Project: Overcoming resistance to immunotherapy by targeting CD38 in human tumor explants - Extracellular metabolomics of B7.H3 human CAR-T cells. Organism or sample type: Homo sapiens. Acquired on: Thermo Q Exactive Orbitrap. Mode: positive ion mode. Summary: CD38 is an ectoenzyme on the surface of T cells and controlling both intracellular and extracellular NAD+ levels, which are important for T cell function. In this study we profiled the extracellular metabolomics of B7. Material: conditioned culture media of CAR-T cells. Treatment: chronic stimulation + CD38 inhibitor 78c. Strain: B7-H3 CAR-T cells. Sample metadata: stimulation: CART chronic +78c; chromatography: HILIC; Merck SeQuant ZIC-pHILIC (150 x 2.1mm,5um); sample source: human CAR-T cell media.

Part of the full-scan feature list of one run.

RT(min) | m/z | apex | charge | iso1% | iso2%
0.06 | 73.076 | 5.0e5 | - | - | -
0.10 | 85.076 | 7.7e5 | - | - | -
0.30 | 85.076 | 4.3e5 | - | - | -
0.40 | 85.076 | 3.8e5 | - | - | -
0.62 | 85.076 | 5.3e5 | - | - | -
0.76 | 85.076 | 6.7e5 | - | - | -
0.86 | 137.082 | 8.0e5 | - | - | -
0.86 | 151.098 | 4.7e5 | - | - | -
0.86 | 136.087 | 4.4e5 | - | - | -
0.86 | 155.093 | 3.5e5 | - | - | -
0.88 | 85.076 | 1.5e6 | - | - | -
0.88 | 103.087 | 6.4e5 | - | - | -
0.90 | 154.990 | 3.4e5 | - | - | -
1.26 | 211.181 | 4.4e5 | 1 | 15 | -
1.28 | 144.982 | 4.1e5 | - | - | -
1.40 | 73.076 | 5.6e5 | - | - | -
1.46 | 85.076 | 4.9e5 | - | - | -
1.54 | 73.076 | 3.5e6 | - | - | -
1.54 | 101.071 | 2.5e6 | - | - | -
1.54 | 140.082 | 1.8e6 | - | - | -
1.54 | 137.082 | 1.5e6 | - | - | -
1.54 | 97.076 | 1.3e6 | - | - | -
1.54 | 110.071 | 1.3e6 | - | - | -
1.54 | 122.071 | 9.2e5 | - | - | -
1.54 | 154.098 | 8.7e5 | - | - | -
1.54 | 151.098 | 8.6e5 | - | - | -
1.54 | 113.071 | 8.2e5 | - | - | -
1.54 | 170.093 | 7.3e5 | - | - | -
1.54 | 136.087 | 6.4e5 | - | - | -
1.54 | 115.087 | 6.3e5 | - | - | -
1.54 | 179.093 | 6.0e5 | - | - | -
1.54 | 139.098 | 5.7e5 | - | - | -
1.54 | 127.087 | 5.6e5 | - | - | -
1.54 | 167.093 | 5.5e5 | - | - | -
1.54 | 163.098 | 5.2e5 | - | - | -
1.54 | 142.098 | 5.1e5 | - | - | -
1.54 | 181.109 | 4.9e5 | - | - | -
1.54 | 130.098 | 4.9e5 | - | - | -
1.54 | 126.103 | 4.8e5 | - | - | -
1.54 | 149.082 | 4.5e5 | - | - | -
1.54 | 138.103 | 3.6e5 | - | - | -
1.54 | 153.077 | 3.5e5 | - | - | -
1.54 | 168.113 | 3.4e5 | - | - | -
1.54 | 142.061 | 3.3e5 | - | - | -
1.54 | 184.108 | 3.2e5 | - | - | -
1.60 | 381.298 | 5.1e5 | - | - | -
1.60 | 801.553 | 4.8e5 | 1 | 50 | -
1.60 | 591.497 | 4.1e5 | 1 | 35 | -
1.60 | 665.533 | 3.4e5 | 1 | 42 | -
1.62 | 638.337 | 2.0e6 | 1 | 38 | 8
1.62 | 637.305 | 1.2e6 | 1 | 35 | -
1.62 | 621.310 | 9.8e5 | 1 | 36 | -
1.62 | 934.641 | 8.1e5 | 1 | 70 | 24
1.62 | 619.527 | 4.7e5 | - | - | -
1.62 | 548.302 | 3.7e5 | 1 | 35 | -
1.64 | 420.332 | 3.1e6 | 1 | 22 | -
1.64 | 663.454 | 1.7e6 | 1 | 41 | 12
1.64 | 680.480 | 1.6e6 | 1 | 48 | 12
1.64 | 119.085 | 1.5e6 | - | - | -
1.64 | 809.589 | 1.2e6 | - | - | -
1.64 | 684.203 | 1.0e6 | 1 | 61 | 42
1.64 | 660.578 | 8.3e5 | - | - | -
1.64 | 371.101 | 8.3e5 | 1 | 22 | 16
1.64 | 554.176 | 7.6e5 | 1 | 45 | 25
1.64 | 758.221 | 7.6e5 | 1 | 64 | 50
1.64 | 702.213 | 7.3e5 | 1 | 62 | 45
1.64 | 171.138 | 6.7e5 | - | - | -
1.64 | 732.554 | 6.6e5 | 1 | 41 | -
1.64 | 455.335 | 6.6e5 | 1 | 43 | -
1.64 | 629.191 | 6.3e5 | - | - | -
1.64 | 610.184 | 5.8e5 | 1 | 57 | 57
1.64 | 776.232 | 5.2e5 | 1 | 74 | 61
1.64 | 536.167 | 5.1e5 | 1 | 30 | 20
1.64 | 630.192 | 4.2e5 | 1 | 48 | -
1.66 | 486.346 | 1.1e6 | 1 | 26 | -
1.66 | 369.352 | 7.8e5 | 1 | 32 | 97
1.66 | 688.608 | 4.7e5 | 1 | 48 | -
1.66 | 389.112 | 4.7e5 | 1 | 35 | -
1.66 | 850.250 | 3.7e5 | 1 | 83 | 61
1.66 | 794.604 | 3.5e5 | - | - | -
1.68 | 450.379 | 1.4e6 | 1 | 23 | -
1.68 | 782.569 | 9.7e5 | 1 | 51 | -
1.68 | 415.342 | 7.8e5 | 1 | 28 | -
1.68 | 747.594 | 4.5e5 | 1 | 43 | -
1.68 | 729.590 | 4.0e5 | 1 | 48 | -
1.68 | 428.307 | 4.0e5 | - | - | -
1.70 | 703.575 | 3.4e6 | 1 | 45 | 13
1.70 | 808.585 | 2.2e6 | - | - | -
1.70 | 786.601 | 2.2e6 | 1 | 51 | -
1.70 | 399.251 | 2.2e6 | 1 | 17 | -
1.70 | 810.600 | 1.9e6 | 1 | 52 | -
1.70 | 628.183 | 1.7e6 | - | - | -
1.70 | 719.561 | 1.7e6 | 1 | 49 | 14
1.70 | 834.601 | 1.6e6 | 1 | 48 | -
1.70 | 788.615 | 1.5e6 | 1 | 47 | -
1.70 | 806.570 | 1.3e6 | 1 | 47 | -
1.70 | 758.569 | 1.1e6 | 1 | 51 | -
1.70 | 836.615 | 1.1e6 | 1 | 48 | -
1.70 | 480.316 | 1.1e6 | 1 | 33 | -
1.70 | 741.640 | 1.0e6 | - | - | -
1.70 | 784.585 | 9.6e5 | 1 | 44 | -
1.70 | 812.615 | 9.3e5 | 1 | 46 | -
1.70 | 586.541 | 6.2e5 | - | - | -
1.70 | 424.364 | 6.1e5 | 1 | 23 | -
1.70 | 341.305 | 6.0e5 | - | - | -
1.70 | 790.546 | 6.0e5 | 1 | 44 | -
1.70 | 811.667 | 5.8e5 | 1 | 41 | -
1.70 | 818.576 | 5.0e5 | - | - | -
1.70 | 297.082 | 5.0e5 | - | - | -
1.70 | 679.567 | 4.4e5 | - | - | -
1.70 | 388.379 | 4.4e5 | - | - | -
1.70 | 79.400 | 4.4e5 | - | - | -
1.70 | 731.606 | 4.0e5 | 1 | 65 | -
1.70 | 661.581 | 3.7e5 | - | - | -
1.70 | 433.352 | 3.6e5 | - | - | -
1.70 | 394.352 | 3.5e5 | - | - | -
1.70 | 79.399 | 3.5e5 | - | - | -
1.70 | 792.588 | 3.4e5 | 1 | 65 | -
1.70 | 651.536 | 3.3e5 | 1 | 65 | -
1.72 | 422.348 | 2.8e6 | 1 | 30 | -
1.72 | 387.310 | 2.6e6 | 1 | 22 | -
1.72 | 452.285 | 2.2e6 | 1 | 28 | -
1.72 | 691.529 | 1.7e6 | 1 | 40 | -
1.72 | 313.274 | 1.3e6 | 1 | 22 | -
1.72 | 331.284 | 1.0e6 | 1 | 20 | -
1.72 | 701.559 | 9.3e5 | 1 | 49 | -
1.72 | 614.572 | 7.1e5 | 1 | 51 | -
1.72 | 223.064 | 6.7e5 | - | - | -
1.72 | 359.315 | 5.8e5 | - | - | -
1.72 | 468.390 | 5.5e5 | - | - | -
1.72 | 451.289 | 5.0e5 | - | - | -
1.72 | 566.303 | 4.9e5 | - | - | -
1.72 | 813.683 | 4.8e5 | 1 | 72 | -
1.72 | 380.337 | 4.7e5 | - | - | -
1.72 | 584.243 | 4.4e5 | 1 | 30 | -
1.72 | 76.285 | 4.3e5 | - | - | -
1.72 | 734.569 | 3.5e5 | - | - | -
1.72 | 690.532 | 3.4e5 | - | - | -
1.72 | 357.147 | 3.3e5 | - | - | -
1.73 | 770.501 | 1.9e6 | 1 | 44 | 15
1.73 | 355.284 | 1.8e6 | 1 | 22 | -
1.73 | 390.321 | 1.3e6 | 1 | 25 | -
1.73 | 405.321 | 9.9e5 | 1 | 27 | -
1.73 | 360.181 | 7.5e5 | 1 | 28 | -
1.73 | 413.307 | 5.8e5 | - | - | -
1.73 | 769.504 | 4.8e5 | - | - | -
1.73 | 718.565 | 4.2e5 | - | - | -
1.73 | 415.241 | 3.9e5 | - | - | -
1.73 | 512.416 | 3.8e5 | - | - | -
1.73 | 556.442 | 3.7e5 | - | - | -
1.73 | 670.383 | 3.4e5 | - | - | -
1.73 | 487.281 | 3.3e5 | - | - | -
1.75 | 427.303 | 1.7e6 | - | - | -
1.75 | 362.290 | 1.7e6 | 1 | 23 | -
1.75 | 343.154 | 1.3e6 | 1 | 27 | -
1.75 | 345.264 | 1.2e6 | 1 | 26 | -
1.75 | 327.232 | 1.1e6 | 1 | 24 | -
1.75 | 798.533 | 8.0e5 | 1 | 56 | -
1.75 | 373.295 | 7.6e5 | - | - | -
1.75 | 537.215 | 6.4e5 | - | - | -
1.75 | 395.277 | 5.5e5 | - | - | -
1.75 | 404.219 | 3.9e5 | - | - | -
1.75 | 415.183 | 3.6e5 | - | - | -
1.77 | 352.160 | 3.4e6 | 1 | 16 | -
1.77 | 484.190 | 1.4e6 | 1 | 26 | -
1.77 | 275.112 | 9.6e5 | - | - | -
1.77 | 295.117 | 7.0e5 | - | - | -
1.77 | 535.217 | 5.3e5 | - | - | -
1.77 | 380.279 | 4.6e5 | - | - | -
1.77 | 431.161 | 4.1e5 | - | - | -
1.77 | 331.002 | 3.5e5 | - | - | -
1.79 | 437.193 | 3.3e6 | 1 | 28 | 5
1.79 | 281.138 | 3.2e6 | 1 | 15 | -
1.79 | 135.080 | 1.9e6 | 1 | 13 | 28
1.79 | 458.234 | 1.4e6 | 1 | 36 | -
1.79 | 460.270 | 1.2e6 | 1 | 30 | -
1.79 | 441.208 | 1.2e6 | 1 | 26 | -
1.79 | 367.245 | 1.0e6 | 1 | 22 | -
1.79 | 457.239 | 8.2e5 | - | - | -
1.79 | 596.364 | 7.0e5 | 1 | 52 | -
1.79 | 325.216 | 6.3e5 | - | - | -
1.79 | 271.227 | 6.3e5 | - | - | -
1.79 | 243.183 | 5.4e5 | - | - | -
1.79 | 107.086 | 4.8e5 | - | - | -
1.79 | 743.278 | 3.6e5 | 1 | 49 | -
1.79 | 624.394 | 3.3e5 | - | - | -
1.81 | 387.193 | 2.0e6 | 1 | 22 | -
1.81 | 536.213 | 1.9e6 | - | - | -
1.81 | 327.008 | 1.1e6 | - | - | -
1.81 | 98.071 | 9.2e5 | - | - | -
1.81 | 397.201 | 8.6e5 | - | - | -
1.81 | 383.219 | 8.5e5 | 1 | 25 | -
1.81 | 453.168 | 8.2e5 | 1 | 25 | -
1.81 | 73.076 | 7.3e5 | - | - | -
1.81 | 301.216 | 6.9e5 | - | - | -
1.81 | 303.232 | 6.6e5 | - | - | -
1.81 | 345.242 | 5.3e5 | - | - | -
1.81 | 442.338 | 5.0e5 | - | - | -
1.81 | 519.186 | 4.3e5 | - | - | -
1.81 | 518.276 | 4.1e5 | - | - | -
1.81 | 253.216 | 4.1e5 | - | - | -
1.81 | 359.164 | 3.9e5 | - | - | -
1.81 | 440.212 | 3.7e5 | - | - | -
1.81 | 354.263 | 3.6e5 | - | - | -
1.81 | 394.260 | 3.2e5 | - | - | -
1.83 | 105.033 | 1.6e6 | - | - | -
1.83 | 524.372 | 1.4e6 | 1 | 33 | -
1.83 | 329.005 | 1.1e6 | - | - | -
1.83 | 343.227 | 8.8e5 | 1 | 26 | -
1.83 | 319.227 | 7.6e5 | - | - | -
1.83 | 120.089 | 6.4e5 | - | - | -
1.83 | 276.196 | 5.5e5 | 1 | 32 | -
1.83 | 267.195 | 5.3e5 | - | - | -
1.83 | 330.264 | 4.7e5 | - | - | -
1.83 | 367.269 | 3.8e5 | - | - | -
1.85 | 118.065 | 3.1e6 | - | - | -
1.85 | 162.076 | 1.8e6 | - | - | -
1.85 | 316.212 | 1.4e6 | - | - | -
1.85 | 297.242 | 7.2e5 | - | - | -
1.85 | 351.180 | 6.6e5 | - | - | -
1.85 | 473.265 | 6.5e5 | - | - | -
1.85 | 361.237 | 5.5e5 | - | - | -
1.85 | 321.242 | 5.4e5 | - | - | -
1.85 | 279.232 | 5.4e5 | - | - | -
1.85 | 353.267 | 5.2e5 | - | - | -
1.85 | 290.171 | 4.5e5 | - | - | -
1.85 | 240.121 | 4.0e5 | - | - | -
1.85 | 285.206 | 3.9e5 | - | - | -
1.85 | 299.258 | 3.8e5 | - | - | -
1.85 | 396.201 | 3.7e5 | - | - | -
1.85 | 277.216 | 3.5e5 | - | - | -
1.85 | 147.040 | 3.4e5 | - | - | -
1.85 | 235.165 | 3.4e5 | - | - | -
1.85 | 383.095 | 3.4e5 | - | - | -
1.85 | 353.079 | 3.2e5 | - | - | -
1.87 | 106.014 | 2.3e6 | - | - | -
1.87 | 239.128 | 1.1e6 | - | - | -
1.87 | 384.296 | 8.9e5 | 1 | 27 | -
1.87 | 359.221 | 7.2e5 | 1 | 28 | -
1.87 | 337.237 | 7.1e5 | - | - | -
1.87 | 104.107 | 6.7e5 | - | - | -
1.87 | 238.180 | 6.7e5 | - | - | -
1.87 | 357.236 | 5.0e5 | - | - | -
1.87 | 357.205 | 3.7e5 | - | - | -
1.87 | 249.185 | 3.6e5 | - | - | -
1.87 | 320.170 | 3.4e5 | - | - | -
1.89 | 353.230 | 1.3e6 | - | - | -
1.89 | 192.138 | 1.1e6 | - | - | -
1.89 | 269.211 | 8.1e5 | - | - | -
1.89 | 606.344 | 7.4e5 | 1 | 29 | -
1.89 | 326.254 | 6.3e5 | - | - | -
1.89 | 279.134 | 4.7e5 | - | - | -
1.89 | 375.215 | 4.6e5 | - | - | -
1.89 | 280.137 | 4.4e5 | - | - | -
1.89 | 235.154 | 4.4e5 | - | - | -
1.89 | 269.138 | 4.2e5 | - | - | -
1.89 | 167.107 | 4.2e5 | - | - | -
1.89 | 341.211 | 4.1e5 | - | - | -
1.89 | 101.060 | 3.8e5 | - | - | -
1.89 | 309.204 | 3.6e5 | - | - | -
1.89 | 263.164 | 3.3e5 | - | - | -
1.91 | 309.227 | 1.9e6 | 1 | 20 | -
1.91 | 331.248 | 1.4e6 | 1 | 20 | -
1.91 | 295.227 | 1.3e6 | 1 | 22 | -
1.91 | 313.237 | 1.0e6 | - | - | -
1.91 | 296.131 | 8.7e5 | - | - | -
1.91 | 390.072 | 7.4e5 | - | - | -
1.91 | 335.221 | 7.0e5 | - | - | -
1.91 | 379.248 | 5.2e5 | - | - | -
1.93 | 349.121 | 1.4e6 | - | - | -
1.93 | 180.066 | 8.5e5 | - | - | -
1.93 | 113.060 | 8.0e5 | - | - | -
1.93 | 211.097 | 7.1e5 | - | - | -
1.93 | 372.274 | 5.6e5 | - | - | -
1.93 | 207.159 | 5.5e5 | - | - | -
1.95 | 251.185 | 3.3e6 | - | - | -
1.95 | 564.359 | 2.7e6 | 1 | 32 | -
1.95 | 608.386 | 2.3e6 | 1 | 44 | -
1.95 | 379.069 | 1.6e6 | - | - | -
1.95 | 496.340 | 1.3e6 | - | - | -
1.95 | 696.437 | 9.1e5 | - | - | -
1.97 | 520.333 | 3.5e6 | - | - | -
1.97 | 163.042 | 3.4e6 | - | - | -
1.97 | 652.412 | 2.1e6 | - | - | -
1.97 | 439.173 | 1.4e6 | - | - | -
1.97 | 163.133 | 9.7e5 | - | - | -
1.97 | 482.294 | 8.6e5 | - | - | -
1.98 | 517.331 | 2.2e6 | - | - | -
1.98 | 335.073 | 2.0e6 | - | - | -
1.98 | 464.283 | 1.7e6 | - | - | -
2.00 | 217.064 | 2.1e6 | - | - | -
2.00 | 510.170 | 1.8e6 | - | - | -
2.00 | 500.305 | 1.6e6 | - | - | -
2.00 | 393.159 | 1.5e6 | - | - | -
2.00 | 120.081 | 1.4e6 | - | - | -
2.00 | 76.909 | 1.4e6 | - | - | -
2.00 | 707.160 | 1.2e6 | - | - | -
2.00 | 115.036 | 1.1e6 | - | - | -
2.00 | 75.026 | 6.2e5 | - | - | -
2.00 | 84.026 | 5.0e5 | - | - | -
2.00 | 159.092 | 4.7e5 | - | - | -
2.02 | 669.204 | 3.4e6 | 1 | 34 | -
2.02 | 161.040 | 2.8e6 | - | - | -
2.02 | 198.053 | 2.7e6 | - | - | -
2.02 | 83.775 | 1.9e6 | - | - | -
2.02 | 505.212 | 1.7e6 | 1 | 52 | -
2.02 | 87.026 | 1.7e6 | - | - | -
2.02 | 100.021 | 1.5e6 | - | - | -
2.02 | 313.098 | 1.4e6 | - | - | -
2.02 | 291.115 | 8.2e5 | - | - | -
2.02 | 130.065 | 7.5e5 | - | - | -
2.02 | 115.034 | 6.6e5 | - | - | -
2.04 | 177.068 | 2.8e6 | - | - | -
2.04 | 91.053 | 2.6e6 | - | - | -
2.04 | 76.797 | 1.5e6 | - | - | -
2.04 | 521.336 | 1.5e6 | - | - | -
2.04 | 302.114 | 1.3e6 | - | - | -
2.04 | 210.149 | 1.1e6 | - | - | -
2.04 | 182.025 | 9.4e5 | - | - | -
2.04 | 375.098 | 8.6e5 | - | - | -
2.04 | 76.908 | 7.4e5 | - | - | -
2.04 | 70.065 | 5.9e5 | - | - | -
2.06 | 160.033 | 3.2e6 | - | - | -
2.06 | 136.076 | 1.0e6 | - | - | -
2.08 | 432.311 | 2.1e6 | - | - | -
2.08 | 665.207 | 1.6e6 | - | - | -
2.08 | 231.149 | 1.5e6 | - | - | -
2.08 | 415.304 | 1.0e6 | - | - | -
2.10 | 353.047 | 2.9e6 | 1 | 21 | -
2.10 | 174.058 | 2.6e6 | - | - | -
2.10 | 128.053 | 2.2e6 | - | - | -
2.10 | 199.097 | 1.8e6 | - | - | -
2.10 | 77.281 | 3.9e5 | - | - | -
2.12 | 193.144 | 3.1e6 | - | - | -
2.12 | 226.180 | 2.3e6 | - | - | -
2.12 | 347.083 | 1.9e6 | - | - | -
2.12 | 450.322 | 1.9e6 | 1 | 40 | -
2.12 | 329.093 | 1.9e6 | - | - | -
2.12 | 343.295 | 1.8e6 | - | - | -
2.12 | 244.191 | 1.8e6 | - | - | -
2.12 | 617.246 | 1.6e6 | - | - | -
2.12 | 414.300 | 1.5e6 | - | - | -
2.12 | 263.121 | 1.4e6 | - | - | -
2.12 | 367.175 | 1.4e6 | - | - | -
2.12 | 349.258 | 7.3e5 | - | - | -
2.12 | 210.170 | 6.8e5 | - | - | -
2.12 | 177.102 | 5.8e5 | - | - | -
2.12 | 252.098 | 5.1e5 | - | - | -
2.12 | 223.144 | 4.0e5 | - | - | -
2.12 | 111.080 | 3.4e5 | - | - | -
2.14 | 327.201 | 3.2e6 | - | - | -
2.14 | 253.143 | 2.1e6 | - | - | -
2.14 | 533.326 | 1.2e6 | - | - | -
2.14 | 293.113 | 1.1e6 | - | - | -
2.14 | 151.050 | 1.1e6 | - | - | -
2.14 | 158.154 | 9.3e5 | - | - | -
2.14 | 211.144 | 7.4e5 | - | - | -
2.14 | 449.135 | 7.3e5 | - | - | -
2.14 | 212.128 | 7.2e5 | - | - | -
2.14 | 467.348 | 7.2e5 | - | - | -
2.14 | 281.150 | 5.8e5 | - | - | -
2.14 | 366.148 | 4.8e5 | - | - | -
2.14 | 578.338 | 4.4e5 | - | - | -
2.16 | 167.118 | 3.1e6 | 1 | 12 | -
2.16 | 251.175 | 2.4e6 | 1 | 20 | -
2.16 | 156.138 | 2.2e6 | - | - | -
2.16 | 135.102 | 2.0e6 | - | - | -
2.16 | 321.090 | 1.7e6 | - | - | -
2.16 | 280.166 | 1.1e6 | - | - | -
2.16 | 250.155 | 1.1e6 | - | - | -
2.16 | 316.248 | 7.1e5 | - | - | -
2.16 | 230.092 | 5.8e5 | - | - | -
2.16 | 255.050 | 5.6e5 | - | - | -
2.16 | 117.091 | 4.8e5 | - | - | -
2.16 | 330.145 | 4.0e5 | - | - | -
2.18 | 190.098 | 1.9e6 | - | - | -
2.18 | 508.175 | 1.8e6 | 1 | 29 | -
2.18 | 212.100 | 1.6e6 | - | - | -
2.18 | 187.144 | 1.4e6 | - | - | -
2.18 | 226.071 | 1.2e6 | - | - | -
2.18 | 233.124 | 1.2e6 | - | - | -
2.18 | 225.123 | 9.7e5 | - | - | -
2.18 | 232.108 | 8.7e5 | - | - | -
2.18 | 534.312 | 8.6e5 | - | - | -
2.18 | 171.065 | 8.3e5 | - | - | -
2.18 | 212.165 | 7.5e5 | - | - | -
2.18 | 282.091 | 7.5e5 | - | - | -
2.18 | 165.112 | 7.2e5 | - | - | -
2.18 | 620.364 | 6.8e5 | - | - | -
2.18 | 231.124 | 6.4e5 | - | - | -
2.18 | 510.319 | 6.3e5 | - | - | -
2.18 | 267.076 | 6.1e5 | - | - | -
2.18 | 267.159 | 5.6e5 | - | - | -
2.18 | 315.133 | 4.9e5 | - | - | -
2.18 | 368.095 | 4.7e5 | - | - | -
2.18 | 154.123 | 4.6e5 | - | - | -
2.18 | 482.160 | 4.5e5 | - | - | -
2.18 | 293.149 | 4.3e5 | - | - | -
2.19 | 183.077 | 3.4e6 | 1 | 11 | -
2.19 | 466.201 | 3.4e6 | 1 | 23 | -
